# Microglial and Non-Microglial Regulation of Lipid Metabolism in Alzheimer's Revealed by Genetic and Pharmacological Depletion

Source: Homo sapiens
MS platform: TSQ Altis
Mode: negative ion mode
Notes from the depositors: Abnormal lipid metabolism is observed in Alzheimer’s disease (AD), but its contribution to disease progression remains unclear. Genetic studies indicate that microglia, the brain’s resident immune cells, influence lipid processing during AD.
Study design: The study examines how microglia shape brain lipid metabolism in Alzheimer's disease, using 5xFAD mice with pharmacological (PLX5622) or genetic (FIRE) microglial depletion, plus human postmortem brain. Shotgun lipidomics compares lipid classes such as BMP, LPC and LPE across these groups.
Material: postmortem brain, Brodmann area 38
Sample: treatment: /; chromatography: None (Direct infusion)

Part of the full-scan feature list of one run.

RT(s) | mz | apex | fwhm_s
42 | 649.8 | 5.1e4 | 14
42 | 755.6 | 9.8e4 | 10
42 | 715.9 | 9.1e4 | 10
42 | 878.6 | 7.6e4 | 6
42 | 897.9 | 7.4e4 | 13
42 | 854.4 | 7.4e4 | 10
42 | 690.9 | 7.2e4 | 4
42 | 819.1 | 6.8e4 | 5
42 | 643.5 | 6.2e4 | 14
42 | 994.4 | 5.3e4 | 3
42 | 680.9 | 4.8e4 | 10
43 | 812.2 | 7.1e4 | 16
43 | 756.0 | 7.1e4 | 14
43 | 799.0 | 6.9e4 | 7
43 | 697.2 | 6.7e4 | 9
43 | 632.0 | 6.1e4 | 10
43 | 692.4 | 5.4e4 | 10
44 | 876.9 | 6.6e4 | 22
44 | 683.6 | 5.6e4 | 8
44 | 855.1 | 5.6e4 | 15
44 | 703.1 | 4.9e4 | 4
44 | 985.0 | 4.8e4 | 5
44 | 871.1 | 3.3e4 | 7
45 | 758.5 | 1.7e5 | 13
45 | 759.2 | 1.2e5 | 6
45 | 826.8 | 9.7e4 | 24
45 | 825.6 | 8.1e4 | 22
45 | 611.8 | 6.4e4 | 10
45 | 828.9 | 6.4e4 | 7
45 | 845.2 | 6.4e4 | 7
45 | 832.8 | 5.7e4 | 5
45 | 968.3 | 5.3e4 | 8
45 | 900.9 | 4.9e4 | 4
45 | 973.2 | 4.1e4 | 6
46 | 755.3 | 8.3e4 | 11
46 | 788.0 | 8.2e4 | 5
46 | 930.8 | 7.1e4 | 8
46 | 890.3 | 6.3e4 | 8
46 | 976.9 | 6.2e4 | 12
46 | 988.4 | 6.1e4 | 7
46 | 650.7 | 5.4e4 | 14
46 | 927.8 | 5.4e4 | 22
46 | 974.5 | 4.9e4 | 5
46 | 614.8 | 4.6e4 | 9
46 | 946.2 | 4.4e4 | 17
47 | 813.1 | 9.3e4 | 10
47 | 843.0 | 6.8e4 | 18
47 | 896.6 | 6.1e4 | 7
47 | 934.6 | 5.6e4 | 12
47 | 971.9 | 5.2e4 | 22
47 | 867.2 | 4.7e4 | 19
47 | 764.6 | 1.6e5 | 47
47 | 806.4 | 8.8e4 | 6
47 | 901.2 | 7.2e4 | 2
47 | 696.5 | 6.3e4 | 22
47 | 761.5 | 6.3e4 | 21
47 | 665.1 | 6.2e4 | 13
47 | 952.1 | 6.1e4 | 6
47 | 626.4 | 5.9e4 | 10
47 | 944.4 | 5.7e4 | 12
47 | 969.6 | 5.4e4 | 4
47 | 910.1 | 5.3e4 | 4
47 | 671.2 | 5.1e4 | 18
47 | 629.5 | 4.7e4 | 10
48 | 762.2 | 1.1e5 | 6
48 | 777.6 | 1.0e5 | 49
48 | 797.8 | 9.9e4 | 5
48 | 845.7 | 8.8e4 | 12
48 | 673.9 | 8.2e4 | 5
48 | 658.2 | 7.8e4 | 10
48 | 898.6 | 6.4e4 | 15
48 | 959.4 | 5.2e4 | 10
48 | 622.5 | 3.8e4 | 10
49 | 727.5 | 1.1e5 | 22
49 | 844.1 | 8.6e4 | 10
49 | 604.3 | 8.3e4 | 12
49 | 661.4 | 6.9e4 | 10
49 | 928.7 | 6.0e4 | 10
49 | 878.9 | 5.8e4 | 9
49 | 996.7 | 5.6e4 | 14
49 | 984.7 | 5.5e4 | 10
49 | 917.6 | 4.7e4 | 14
50 | 705.4 | 7.0e4 | 42
50 | 860.2 | 5.8e4 | 6
50 | 807.3 | 5.5e4 | 12
50 | 972.7 | 4.6e4 | 6
51 | 708.0 | 9.7e4 | 3
51 | 784.3 | 8.2e4 | 14
51 | 620.4 | 6.0e4 | 6
51 | 831.6 | 6.0e4 | 27
51 | 667.2 | 5.7e4 | 18
51 | 894.6 | 5.7e4 | 14
51 | 933.3 | 4.0e4 | 5
51 | 726.0 | 9.9e4 | 6
51 | 884.7 | 8.1e4 | 16
51 | 985.4 | 4.9e4 | 6
51 | 962.7 | 4.8e4 | 10
51 | 989.8 | 4.5e4 | 8
51 | 979.3 | 3.6e4 | 3
52 | 709.0 | 8.0e4 | 6
